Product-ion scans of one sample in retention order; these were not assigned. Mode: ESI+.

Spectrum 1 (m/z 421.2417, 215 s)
(95.0818 71%), (109.0900 40%), (135.1187 41%), (137.0585 38%), (149.1338 39%), (167.0709 43%), (192.0739 38%), (209.1490 44%), (210.0919 45%), (211.1704 100%), (231.1254 56%), (235.0444 50%), (239.1288 41%), (245.1467 48%), (251.1257 50%), (261.0652 44%), (277.1330 39%), (335.1799 56%), (356.1137 43%), (403.2018 50%), (403.2331 68%), (419.2039 41%)

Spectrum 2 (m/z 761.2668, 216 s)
(133.0688 11%), (140.0475 10%), (167.0706 17%), (173.0593 19%), (181.0491 100%), (182.0524 26%), (184.0644 12%), (199.0604 12%), (215.0688 10%), (234.0688 11%), (245.0441 11%), (249.1152 14%), (266.1119 19%), (283.1682 29%), (284.1715 15%), (326.1085 11%), (330.1033 10%), (343.1005 30%), (391.2148 14%), (401.1663 28%), (449.2755 15%), (703.1673 10%)

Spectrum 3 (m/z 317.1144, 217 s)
(98.9738 16%), (107.0506 24%), (108.0528 20%), (109.0259 21%), (127.0734 17%), (139.0761 18%), (164.1189 17%), (185.0441 18%), (189.0095 20%), (190.1254 15%), (200.9939 17%), (201.0147 16%), (227.0720 15%), (235.1368 16%), (251.0666 18%), (255.0964 18%), (260.0937 17%), (267.0427 16%), (291.0377 17%), (299.1450 26%), (301.0684 17%), (317.1146 100%)

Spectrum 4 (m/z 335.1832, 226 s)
(85.0649 10%), (91.0535 10%), (119.0940 16%), (135.0773 13%), (178.0649 12%), (181.0349 10%), (217.0449 11%), (219.0858 15%), (221.1185 12%), (243.0688 12%), (246.1523 12%), (253.1057 10%), (253.1850 13%), (259.0619 9%), (273.1993 16%), (279.1131 13%), (287.1417 15%), (296.0991 14%), (301.1510 13%), (302.1264 14%), (319.2314 16%), (335.1842 100%)

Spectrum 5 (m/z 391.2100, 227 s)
(112.1208 19%), (179.0602 22%), (191.1041 28%), (191.1422 22%), (193.0859 19%), (209.1151 19%), (214.1239 19%), (223.0714 28%), (223.1279 19%), (227.1109 24%), (231.1302 23%), (241.1601 19%), (251.1269 42%), (252.1373 22%), (309.1418 19%), (309.2048 22%), (315.0133 21%), (341.1490 22%), (343.0792 24%), (344.1091 20%), (389.1968 35%), (391.2104 100%)

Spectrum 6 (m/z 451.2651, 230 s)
(95.0876 12%), (111.0749 10%), (135.0839 10%), (186.1177 11%), (208.1306 9%), (237.0882 9%), (251.1251 11%), (259.1317 11%), (266.1251 9%), (267.1624 15%), (296.1805 9%), (307.1562 13%), (323.1656 11%), (333.1655 10%), (335.1809 14%), (363.1606 9%), (364.1898 9%), (391.2000 11%), (393.2272 11%), (431.2316 12%), (449.2505 20%), (451.2638 100%)

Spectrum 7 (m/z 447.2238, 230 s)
(125.0951 47%), (149.0924 53%), (159.1006 56%), (175.0995 59%), (207.0890 56%), (223.0647 53%), (225.0769 53%), (227.1303 100%), (245.1403 54%), (259.1605 49%), (275.1473 50%), (298.1304 47%), (303.1383 47%), (333.1764 75%), (336.1237 49%), (355.6852 56%), (385.2320 62%), (411.2001 53%), (413.2122 72%), (428.7343 51%), (430.2473 54%), (431.2257 62%)

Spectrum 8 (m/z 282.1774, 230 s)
(107.0817 90%), (137.0911 62%), (143.0729 71%), (155.1045 60%), (168.0526 83%), (180.0764 79%), (185.0380 55%), (187.1461 45%), (193.1461 50%), (221.1593 69%), (235.0962 55%), (241.0047 57%), (245.0686 62%), (245.1485 90%), (247.1367 60%), (260.0525 50%), (260.1393 100%), (263.1608 74%), (265.1416 95%), (265.1806 62%), (266.1511 50%), (282.1773 64%)

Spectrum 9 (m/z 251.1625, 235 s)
(85.0703 15%), (105.0718 11%), (118.0962 16%), (134.0699 14%), (169.0897 8%), (175.0718 18%), (175.1509 19%), (181.0347 16%), (191.0708 10%), (198.0231 9%), (205.1566 13%), (207.1381 8%), (209.1003 16%), (220.1096 17%), (233.1586 12%), (235.1454 14%), (251.1605 100%)

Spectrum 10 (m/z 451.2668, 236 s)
(145.0978 28%), (150.0279 27%), (163.1199 34%), (169.1156 27%), (191.1176 31%), (201.0866 27%), (203.0598 32%), (245.1407 40%), (249.1432 27%), (251.1333 36%), (253.0959 33%), (291.0964 32%), (291.1541 27%), (332.2253 27%), (333.1697 30%), (367.0998 33%), (431.2365 28%), (434.2202 28%), (434.2583 30%), (435.2700 27%), (449.2539 87%), (451.2684 100%)

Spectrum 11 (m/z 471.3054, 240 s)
(96.0828 14%), (114.0522 15%), (123.1206 30%), (127.0801 17%), (175.0721 13%), (181.0537 14%), (184.1674 21%), (202.1081 33%), (227.1589 14%), (235.1397 15%), (247.1376 15%), (261.1106 33%), (294.1048 14%), (312.1885 17%), (313.0794 14%), (315.2043 14%), (324.2259 14%), (331.1884 25%), (352.2096 14%), (364.1493 14%), (371.2152 30%), (471.3080 100%)

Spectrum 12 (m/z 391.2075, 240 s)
(99.0848 19%), (136.0838 14%), (139.1089 15%), (143.1091 17%), (183.0960 15%), (187.0705 15%), (190.1281 15%), (207.1385 18%), (208.0624 15%), (211.0953 18%), (241.0735 18%), (275.1350 19%), (290.1632 19%), (305.1073 18%), (311.2216 27%), (327.0951 16%), (333.1703 21%), (357.1942 17%), (372.1769 17%), (389.1165 16%), (389.1954 28%), (391.2088 100%)

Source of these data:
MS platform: maXis
Sample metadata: run type: blank; method: reverse phase C18, positive ESI, Maxis Impact II
Project: Lululemon clothes study
Tags: clothes, beauty
